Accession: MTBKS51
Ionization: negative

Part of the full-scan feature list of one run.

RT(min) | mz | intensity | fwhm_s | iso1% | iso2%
12.93 | 176.832 | 1.4e1 | 4 | - | -
12.94 | 265.152 | 1.0e1 | 9 | - | -
12.94 | 199.851 | 8.1e0 | 4 | - | -
12.95 | 174.830 | 4.6e1 | 4 | - | -
12.95 | 318.731 | 1.1e1 | 7 | - | -
12.95 | 201.799 | 8.1e0 | 3 | - | -
12.95 | 135.899 | 8.1e0 | 4 | - | -
12.96 | 486.287 | 3.4e1 | 4 | - | -
12.97 | 125.873 | 1.5e1 | 5 | - | -
12.98 | 314.731 | 1.1e1 | 4 | - | -
12.98 | 118.900 | 9.1e0 | 5 | - | -
12.99 | 405.266 | 2.1e1 | 4 | - | -
12.99 | 140.870 | 1.2e1 | 8 | - | -
13.00 | 299.257 | 2.2e1 | 3 | - | -
13.01 | 176.827 | 1.7e1 | 4 | - | -
13.01 | 339.189 | 4.9e0 | 3 | - | -
13.01 | 114.936 | 1.2e1 | 3 | - | -
13.03 | 199.805 | 2.4e1 | 4 | - | -
13.03 | 264.165 | 1.7e1 | 9 | - | -
13.03 | 325.182 | 1.4e1 | 9 | - | -
13.03 | 102.910 | 8.1e0 | 5 | - | -
13.04 | 136.873 | 3.9e1 | 6 | - | -
13.04 | 195.808 | 3.6e1 | 10 | - | -
13.04 | 164.836 | 1.6e1 | 4 | - | -
13.04 | 144.912 | 4.5e0 | 5 | - | -
13.06 | 102.948 | 1.2e1 | 3 | - | -
13.06 | 418.985 | 8.1e0 | 5 | - | -
13.06 | 429.790 | 6.1e0 | 3 | - | -
13.06 | 328.757 | 6.0e0 | 3 | - | -
13.07 | 318.736 | 1.5e1 | 5 | - | -
13.07 | 114.939 | 1.0e1 | 3 | - | -
13.08 | 174.828 | 4.7e1 | 14 | - | -
13.08 | 100.930 | 4.4e1 | 38 | - | -
13.08 | 141.874 | 8.1e0 | 4 | - | -
13.09 | 134.887 | 4.8e1 | 5 | - | -
13.09 | 163.861 | 1.4e1 | 4 | - | -
13.10 | 299.259 | 2.7e1 | 8 | - | -
13.10 | 518.973 | 1.3e1 | 6 | - | -
13.10 | 314.729 | 1.2e1 | 3 | - | -
13.10 | 127.875 | 1.0e1 | 10 | - | -
13.10 | 162.981 | 6.1e0 | 8 | - | -
13.11 | 195.815 | 3.6e1 | 6 | - | -
13.12 | 162.839 | 3.8e1 | 27 | - | -
13.14 | 137.008 | 2.7e1 | 13 | - | -
13.15 | 118.930 | 1.1e1 | 4 | - | -
13.16 | 486.291 | 3.0e1 | 8 | - | -
13.16 | 208.829 | 9.1e0 | 5 | - | -
13.16 | 128.928 | 5.1e0 | 3 | - | -
13.16 | 134.987 | 5.1e0 | 5 | - | -
13.17 | 178.868 | 1.5e1 | 8 | - | -
13.17 | 164.844 | 9.5e0 | 3 | - | -
13.17 | 479.338 | 9.2e0 | 6 | - | -
13.19 | 195.814 | 3.9e1 | 2 | - | -
13.19 | 361.055 | 9.1e0 | 4 | - | -
13.19 | 188.899 | 6.4e0 | 5 | - | -
13.20 | 153.873 | 1.0e1 | 5 | - | -
13.21 | 500.919 | 8.5e0 | 4 | - | -
13.22 | 173.829 | 7.5e0 | 3 | - | -
13.22 | 113.924 | 7.4e0 | 6 | - | -
13.23 | 101.932 | 7.1e0 | 4 | - | -
13.23 | 139.873 | 6.1e0 | 7 | - | -
13.24 | 297.244 | 5.1e0 | 7 | - | -
13.25 | 137.008 | 2.8e1 | 12 | - | -
13.25 | 264.168 | 2.6e1 | 11 | - | -
13.26 | 117.927 | 2.4e1 | 17 | - | -
13.26 | 129.881 | 7.1e0 | 5 | - | -
13.27 | 129.871 | 5.7e0 | 7 | - | -
13.28 | 195.810 | 3.5e1 | 3 | - | -
13.28 | 125.877 | 1.4e1 | 15 | - | -
13.28 | 135.899 | 8.7e0 | 5 | - | -
13.28 | 153.867 | 7.7e0 | 5 | - | -
13.29 | 180.866 | 1.7e1 | 7 | - | -
13.29 | 127.873 | 9.1e0 | 7 | - | -
13.31 | 486.285 | 2.8e1 | 6 | - | -
13.32 | 195.816 | 3.9e1 | 4 | - | -
13.32 | 206.825 | 9.8e0 | 5 | - | -
13.34 | 136.879 | 4.8e1 | 11 | - | -
13.34 | 101.935 | 9.0e0 | 7 | - | -
13.34 | 405.263 | 2.6e1 | 4 | - | -
13.34 | 311.171 | 1.9e1 | 12 | - | -
13.34 | 140.869 | 1.0e1 | 4 | - | -
13.36 | 128.876 | 6.9e0 | 5 | - | -
13.37 | 195.812 | 3.3e1 | 9 | - | -
13.37 | 117.926 | 2.4e1 | 15 | - | -
13.37 | 161.866 | 1.2e1 | 6 | - | -
13.37 | 137.870 | 5.1e0 | 6 | - | -
13.39 | 178.862 | 1.5e1 | 7 | - | -
13.39 | 161.871 | 1.2e1 | 4 | - | -
13.39 | 159.871 | 1.2e1 | 11 | - | -
13.39 | 100.930 | 2.7e1 | 6 | - | -
13.40 | 184.856 | 9.1e0 | 3 | - | -
13.41 | 325.187 | 1.2e1 | 4 | - | -
13.41 | 140.863 | 9.1e0 | 2 | - | -
13.41 | 459.287 | 5.1e0 | 7 | - | -
13.43 | 138.874 | 2.6e1 | 6 | - | -
13.43 | 112.984 | 1.2e1 | 2 | - | -
13.44 | 197.809 | 3.6e1 | 16 | - | -
13.44 | 163.866 | 1.1e1 | 17 | - | -
13.44 | 135.902 | 6.1e0 | 6 | - | -
13.45 | 114.942 | 8.6e0 | 5 | - | -
13.45 | 118.927 | 8.2e0 | 7 | - | -
13.46 | 161.863 | 1.3e1 | 4 | - | -
13.46 | 127.873 | 1.0e1 | 4 | - | -
13.47 | 199.808 | 2.6e1 | 7 | - | -
13.47 | 637.127 | 8.1e0 | 9 | - | -
13.49 | 112.986 | 8.1e0 | 5 | - | -
13.49 | 120.900 | 7.8e0 | 4 | - | -
13.49 | 437.353 | 6.1e0 | 5 | - | -
13.50 | 406.278 | 8.1e0 | 5 | - | -
13.51 | 199.803 | 1.6e1 | 3 | - | -
13.52 | 110.939 | 8.1e0 | 4 | - | -
13.52 | 321.213 | 6.1e0 | 5 | - | -
13.52 | 297.731 | 5.1e0 | 7 | - | -
13.53 | 314.729 | 1.3e1 | 6 | - | -
13.54 | 161.872 | 1.4e1 | 4 | - | -
13.55 | 405.274 | 3.3e1 | 8 | - | -
13.56 | 100.930 | 3.9e1 | 8 | - | -
13.56 | 195.814 | 2.8e1 | 4 | - | -
13.56 | 160.839 | 2.0e1 | 4 | - | -
13.56 | 199.801 | 1.8e1 | 10 | - | -
13.56 | 135.897 | 7.7e0 | 7 | - | -
13.56 | 698.501 | 7.1e0 | 5 | - | -
13.56 | 219.843 | 5.1e0 | 3 | - | -
13.57 | 183.016 | 1.0e1 | 15 | - | -
13.57 | 101.931 | 8.1e0 | 3 | - | -
13.58 | 293.178 | 1.9e1 | 4 | - | -
13.58 | 176.829 | 1.8e1 | 4 | - | -
13.58 | 200.853 | 8.1e0 | 2 | - | -
13.58 | 141.868 | 5.0e0 | 6 | - | -
13.59 | 137.010 | 2.7e1 | 20 | - | -
13.59 | 486.289 | 2.1e1 | 6 | - | -
13.59 | 114.939 | 1.1e1 | 3 | - | -
13.61 | 180.860 | 1.8e1 | 3 | - | -
13.61 | 297.234 | 7.1e0 | 3 | - | -
13.63 | 102.938 | 1.1e1 | 3 | - | -
13.63 | 118.928 | 1.0e1 | 4 | - | -
13.64 | 136.876 | 4.4e1 | 14 | - | -
13.64 | 127.874 | 1.3e1 | 4 | - | -
13.64 | 125.866 | 5.1e0 | 3 | - | -
13.66 | 195.814 | 2.3e1 | 6 | - | -
13.66 | 637.164 | 6.1e0 | 2 | - | -
13.67 | 164.835 | 1.0e1 | 7 | - | -
13.67 | 202.922 | 6.1e0 | 4 | - | -
13.67 | 449.304 | 5.1e0 | 5 | - | -
13.67 | 485.284 | 5.9e1 | 27 | - | -
13.67 | 353.202 | 1.1e1 | 6 | - | -
13.68 | 263.165 | 2.8e1 | 5 | - | -
13.68 | 160.846 | 2.5e1 | 11 | - | -
13.68 | 199.857 | 1.4e1 | 10 | - | -
13.68 | 101.927 | 1.1e1 | 5 | - | -
13.68 | 163.873 | 8.1e0 | 4 | - | -
13.69 | 134.891 | 5.7e1 | 4 | - | -
13.69 | 136.898 | 1.4e1 | 7 | - | -
13.70 | 100.931 | 5.4e1 | 15 | - | -
13.70 | 197.805 | 3.5e1 | 4 | - | -
13.70 | 293.171 | 1.4e1 | 5 | - | -
13.70 | 114.934 | 1.3e1 | 14 | - | -
13.70 | 146.905 | 8.1e0 | 4 | - | -
13.71 | 713.163 | 9.1e0 | 4 | - | -
13.71 | 129.930 | 6.1e0 | 3 | - | -
13.72 | 118.898 | 1.1e1 | 5 | - | -
13.72 | 465.324 | 1.0e1 | 4 | - | -
13.72 | 180.863 | 1.8e1 | 16 | - | -
13.72 | 171.837 | 8.1e0 | 7 | - | -
13.72 | 173.831 | 7.1e0 | 7 | - | -
13.73 | 117.928 | 2.9e1 | 10 | - | -
13.74 | 140.871 | 1.1e1 | 2 | - | -
13.74 | 125.873 | 9.1e0 | 9 | - | -
13.74 | 192.833 | 8.1e0 | 6 | - | -
13.74 | 128.924 | 6.1e0 | 5 | - | -
13.75 | 326.752 | 1.4e1 | 3 | - | -
13.75 | 159.871 | 1.1e1 | 4 | - | -
13.75 | 102.912 | 6.1e0 | 3 | - | -
13.76 | 162.843 | 2.2e1 | 6 | - | -
13.77 | 176.830 | 2.0e1 | 5 | - | -
13.78 | 120.902 | 8.9e0 | 4 | - | -
13.78 | 125.932 | 7.1e0 | 5 | - | -
13.78 | 486.287 | 1.6e1 | 6 | - | -
13.78 | 208.828 | 1.6e1 | 6 | - | -
13.79 | 199.802 | 1.4e1 | 4 | - | -
13.79 | 465.344 | 1.1e1 | 4 | - | -
13.79 | 163.863 | 8.5e0 | 3 | - | -
13.80 | 353.197 | 9.1e0 | 6 | - | -
13.81 | 195.813 | 2.2e1 | 4 | - | -
13.81 | 178.862 | 1.2e1 | 4 | - | -
13.81 | 118.902 | 1.0e1 | 8 | - | -
13.82 | 216.813 | 8.1e0 | 3 | - | -
13.83 | 405.269 | 5.5e1 | 16 | - | -
13.83 | 135.899 | 7.1e0 | 3 | - | -
13.83 | 216.851 | 6.1e0 | 4 | - | -
13.83 | 158.933 | 6.1e0 | 4 | - | -
13.84 | 314.731 | 1.7e1 | 6 | - | -
13.84 | 161.869 | 1.3e1 | 10 | - | -
13.84 | 925.235 | 1.1e1 | 5 | - | -
13.85 | 293.180 | 2.3e1 | 5 | - | -
13.86 | 174.830 | 5.6e1 | 20 | - | -
13.86 | 137.876 | 5.1e0 | 5 | - | -
13.87 | 134.874 | 2.6e1 | 8 | - | -
13.87 | 102.944 | 9.1e0 | 4 | - | -
13.88 | 405.263 | 5.5e1 | 6 | - | -
13.88 | 697.476 | 1.1e1 | 4 | - | -
13.89 | 687.425 | 5.9e0 | 4 | - | -
13.90 | 325.187 | 2.7e1 | 4 | - | -
13.90 | 162.843 | 2.3e1 | 3 | - | -
13.90 | 160.842 | 2.2e1 | 15 | - | -
13.91 | 113.925 | 6.4e0 | 6 | - | -
13.92 | 320.732 | 9.2e0 | 4 | - | -
13.93 | 263.168 | 4.2e1 | 15 | - | -
13.93 | 163.865 | 1.1e1 | 5 | - | -
13.93 | 318.719 | 1.0e1 | 7 | - | -
13.93 | 157.936 | 6.1e0 | 5 | - | -
13.94 | 199.852 | 2.2e1 | 6 | - | -
13.94 | 101.936 | 5.1e0 | 3 | - | -
13.94 | 176.826 | 1.6e1 | 3 | - | -
13.95 | 887.677 | 1.2e1 | 4 | - | -
13.96 | 138.868 | 2.5e1 | 7 | - | -
13.97 | 112.986 | 1.0e1 | 8 | - | -
13.99 | 137.010 | 2.3e1 | 8 | - | -
13.99 | 113.921 | 5.1e0 | 4 | - | -
14.00 | 406.278 | 1.8e1 | 4 | - | -
14.01 | 178.864 | 1.8e1 | 5 | - | -
14.02 | 174.834 | 5.6e1 | 5 | - | -
14.02 | 102.912 | 7.9e0 | 5 | - | -
14.02 | 153.872 | 6.1e0 | 4 | - | -
14.04 | 195.815 | 2.0e1 | 3 | - | -
14.04 | 162.837 | 1.9e1 | 10 | - | -
14.04 | 465.350 | 1.3e1 | 5 | - | -
14.05 | 134.896 | 3.2e1 | 3 | - | -
14.05 | 125.933 | 8.1e0 | 5 | - | -
14.06 | 136.879 | 4.9e1 | 5 | - | -
14.06 | 318.731 | 1.8e1 | 5 | - | -
14.07 | 137.005 | 1.9e1 | 9 | - | -
14.08 | 199.854 | 1.9e1 | 6 | - | -
14.08 | 102.935 | 1.0e1 | 4 | - | -
14.09 | 160.837 | 2.1e1 | 4 | - | -
14.09 | 114.937 | 1.8e1 | 12 | - | -
14.10 | 138.870 | 2.3e1 | 7 | - | -
14.10 | 293.176 | 1.5e1 | 5 | - | -
14.10 | 188.903 | 9.1e0 | 3 | - | -
14.10 | 321.214 | 8.1e0 | 5 | - | -
14.11 | 407.274 | 1.1e1 | 4 | - | -
14.11 | 437.340 | 8.1e0 | 5 | - | -
14.12 | 140.866 | 1.4e1 | 4 | - | -
14.13 | 134.875 | 3.2e1 | 11 | - | -
14.14 | 195.809 | 1.8e1 | 6 | - | -
14.16 | 161.865 | 1.9e1 | 3 | - | -
14.16 | 160.846 | 1.5e1 | 3 | - | -
14.17 | 136.873 | 4.0e1 | 7 | - | -
14.17 | 406.270 | 3.7e1 | 5 | - | -
14.17 | 411.249 | 1.5e1 | 5 | - | -
14.18 | 125.930 | 9.5e0 | 7 | - | -
14.18 | 711.537 | 8.5e0 | 5 | - | -
14.18 | 102.910 | 8.1e0 | 9 | - | -
14.20 | 137.007 | 2.1e1 | 5 | - | -
14.20 | 316.732 | 1.7e1 | 3 | - | -
14.21 | 263.166 | 3.9e1 | 13 | - | -
14.21 | 325.188 | 3.1e1 | 5 | - | -
14.21 | 163.866 | 1.3e1 | 4 | - | -
14.21 | 113.922 | 8.4e0 | 4 | - | -
14.21 | 174.830 | 5.9e1 | 21 | - | -
14.21 | 138.874 | 3.5e1 | 7 | - | -
14.21 | 140.874 | 1.2e1 | 8 | - | -
14.22 | 102.940 | 1.2e1 | 4 | - | -
14.22 | 120.898 | 8.1e0 | 5 | - | -
14.23 | 134.887 | 5.7e1 | 9 | - | -
14.23 | 901.691 | 1.4e1 | 5 | - | -
14.23 | 888.691 | 1.0e1 | 5 | - | -
14.24 | 188.895 | 7.1e0 | 5 | - | -
14.25 | 114.934 | 1.1e1 | 4 | - | -
14.25 | 127.873 | 5.6e0 | 7 | - | -
14.25 | 165.864 | 5.1e0 | 3 | - | -
14.26 | 117.929 | 3.1e1 | 12 | - | -
14.26 | 102.933 | 1.1e1 | 5 | - | -
14.27 | 214.817 | 1.1e1 | 5 | - | -
14.27 | 117.926 | 3.2e1 | 15 | - | -
14.27 | 182.862 | 1.7e1 | 8 | - | -
14.28 | 100.931 | 5.6e1 | 24 | - | -
14.28 | 160.838 | 1.2e1 | 4 | - | -
14.29 | 485.284 | 4.2e1 | 14 | - | -
14.29 | 411.250 | 2.3e1 | 4 | - | -
14.29 | 683.534 | 1.4e1 | 5 | - | -
14.29 | 118.901 | 1.4e1 | 5 | - | -
14.29 | 125.923 | 1.0e1 | 7 | - | -
14.29 | 572.427 | 1.0e1 | 4 | - | -
14.30 | 606.261 | 3.1e1 | 7 | - | -
14.30 | 178.865 | 1.9e1 | 4 | - | -
14.31 | 184.856 | 9.5e0 | 6 | - | -
14.32 | 140.866 | 1.2e1 | 5 | - | -
14.32 | 138.873 | 3.3e1 | 6 | - | -
14.32 | 607.261 | 1.3e1 | 10 | - | -
14.33 | 137.006 | 2.2e1 | 4 | - | -
14.33 | 102.946 | 1.1e1 | 4 | - | -
14.34 | 182.856 | 1.5e1 | 13 | - | -
14.35 | 325.185 | 3.4e1 | 8 | - | -
14.35 | 481.330 | 1.5e1 | 4 | - | -
14.35 | 902.665 | 1.2e1 | 5 | - | -
14.36 | 406.273 | 2.4e1 | 8 | - | -
14.36 | 208.821 | 1.6e1 | 6 | - | -
14.37 | 699.519 | 1.0e1 | 5 | - | -
14.38 | 195.816 | 1.4e1 | 18 | - | -
14.38 | 114.937 | 2.0e1 | 8 | - | -
14.38 | 314.738 | 1.3e1 | 3 | - | -
14.38 | 144.913 | 1.2e1 | 8 | - | -
14.38 | 113.924 | 1.2e1 | 5 | - | -
14.39 | 134.888 | 5.9e1 | 3 | - | -
14.40 | 197.814 | 1.5e1 | 4 | - | -
14.41 | 137.010 | 2.0e1 | 13 | - | -
14.41 | 637.132 | 8.1e0 | 5 | - | -
14.42 | 200.855 | 1.7e1 | 5 | - | -
14.43 | 128.929 | 7.4e0 | 9 | - | -
14.43 | 108.901 | 5.1e0 | 6 | - | -
14.44 | 312.738 | 1.0e1 | 5 | - | -
14.47 | 353.212 | 1.0e1 | 2 | - | -
14.48 | 486.303 | 1.4e1 | 4 | - | -
14.48 | 160.840 | 1.3e1 | 8 | - | -
14.48 | 102.927 | 9.5e0 | 5 | - | -
14.48 | 657.504 | 6.1e0 | 3 | - | -
14.49 | 406.275 | 2.4e1 | 4 | - | -
14.49 | 114.933 | 1.4e1 | 4 | - | -
14.50 | 199.849 | 2.0e1 | 4 | - | -
14.50 | 159.871 | 1.2e1 | 16 | - | -
14.50 | 195.811 | 1.2e1 | 5 | - | -
14.50 | 525.390 | 6.1e0 | 4 | - | -
14.51 | 174.828 | 5.0e1 | 13 | - | -
14.51 | 176.830 | 1.6e1 | 5 | - | -
14.51 | 161.864 | 1.4e1 | 4 | - | -
14.51 | 320.716 | 9.4e0 | 5 | - | -
14.51 | 329.129 | 6.1e0 | 4 | - | -
14.52 | 263.168 | 3.2e1 | 7 | - | -
14.52 | 451.318 | 2.6e1 | 11 | - | -
14.52 | 171.837 | 9.1e0 | 6 | - | -
14.52 | 101.928 | 9.1e0 | 5 | - | -
14.53 | 901.689 | 1.8e1 | 3 | - | -
14.53 | 713.165 | 1.3e1 | 3 | - | -
14.54 | 293.182 | 3.2e1 | 9 | - | -
14.54 | 162.840 | 2.3e1 | 16 | - | -
14.54 | 197.814 | 1.8e1 | 6 | - | -
14.54 | 486.279 | 1.7e1 | 3 | - | -
14.54 | 102.951 | 9.1e0 | 4 | - | -
14.54 | 138.873 | 2.6e1 | 9 | - | -
14.55 | 134.895 | 4.4e1 | 8 | - | -
14.55 | 711.502 | 1.6e1 | 6 | - | -
14.56 | 406.266 | 2.7e1 | 4 | - | -
14.56 | 901.664 | 2.1e1 | 7 | - | -
14.56 | 653.382 | 1.9e1 | 5 | 68 | -
14.56 | 324.758 | 1.4e1 | 3 | - | -
14.56 | 171.903 | 9.1e0 | 3 | - | -
14.57 | 485.282 | 4.2e1 | 10 | - | -
14.58 | 657.434 | 1.8e1 | 4 | - | -
14.58 | 161.874 | 1.6e1 | 4 | - | -
14.58 | 216.854 | 8.1e0 | 5 | - | -
14.59 | 117.929 | 2.9e1 | 6 | - | -
14.59 | 137.010 | 2.3e1 | 17 | - | -
14.59 | 494.100 | 1.4e1 | 5 | - | -
14.59 | 144.925 | 7.1e0 | 6 | - | -
14.60 | 465.353 | 2.3e1 | 3 | - | -
14.60 | 485.288 | 5.1e1 | 5 | - | -
14.60 | 901.686 | 3.2e1 | 7 | - | -
14.60 | 314.731 | 1.6e1 | 10 | - | -
14.60 | 144.910 | 9.6e0 | 5 | - | -
14.60 | 127.873 | 9.1e0 | 9 | - | -
14.60 | 407.260 | 8.8e0 | 5 | - | -
14.61 | 135.894 | 9.5e0 | 7 | - | -
14.61 | 140.874 | 7.1e0 | 6 | - | -
14.61 | 183.860 | 6.9e0 | 3 | - | -
14.62 | 102.932 | 1.7e1 | 5 | - | -
14.62 | 208.825 | 1.6e1 | 7 | - | -
14.62 | 714.538 | 8.1e0 | 4 | - | -
14.63 | 669.498 | 2.5e1 | 4 | - | -
14.63 | 903.674 | 1.6e1 | 8 | - | -
14.65 | 182.859 | 2.1e1 | 4 | - | -
14.65 | 161.864 | 1.6e1 | 2 | - | -
14.65 | 467.322 | 1.7e1 | 10 | - | -
14.65 | 641.454 | 1.2e1 | 3 | - | -
14.66 | 485.284 | 4.9e1 | 4 | - | -
14.66 | 176.826 | 1.3e1 | 4 | - | -
14.66 | 174.871 | 1.2e1 | 4 | - | -
14.66 | 140.867 | 9.1e0 | 8 | - | -
14.66 | 443.298 | 9.1e0 | 5 | - | -
14.67 | 406.264 | 2.2e1 | 4 | - | -
14.67 | 118.926 | 1.6e1 | 3 | - | -
14.68 | 101.932 | 1.7e1 | 6 | - | -
14.68 | 904.699 | 1.1e1 | 3 | - | -
14.69 | 325.186 | 4.0e1 | 9 | - | -
14.70 | 195.806 | 1.2e1 | 3 | - | -
14.70 | 125.873 | 6.1e0 | 4 | - | -
14.71 | 160.843 | 1.9e1 | 8 | - | -
14.71 | 102.949 | 9.5e0 | 4 | - | -
14.71 | 112.985 | 2.2e1 | 10 | - | -
14.73 | 178.867 | 2.1e1 | 4 | - | -
14.73 | 711.495 | 2.0e1 | 5 | - | -
14.74 | 159.872 | 1.5e1 | 6 | - | -
14.75 | 117.924 | 2.9e1 | 7 | - | -
14.75 | 138.873 | 2.2e1 | 6 | - | -
14.75 | 197.804 | 2.0e1 | 3 | - | -
14.75 | 114.935 | 1.6e1 | 14 | - | -
14.75 | 199.806 | 9.2e0 | 5 | - | -
14.76 | 325.179 | 2.5e1 | 4 | - | -
14.76 | 118.903 | 1.4e1 | 5 | - | -
14.76 | 134.897 | 3.8e1 | 5 | - | -
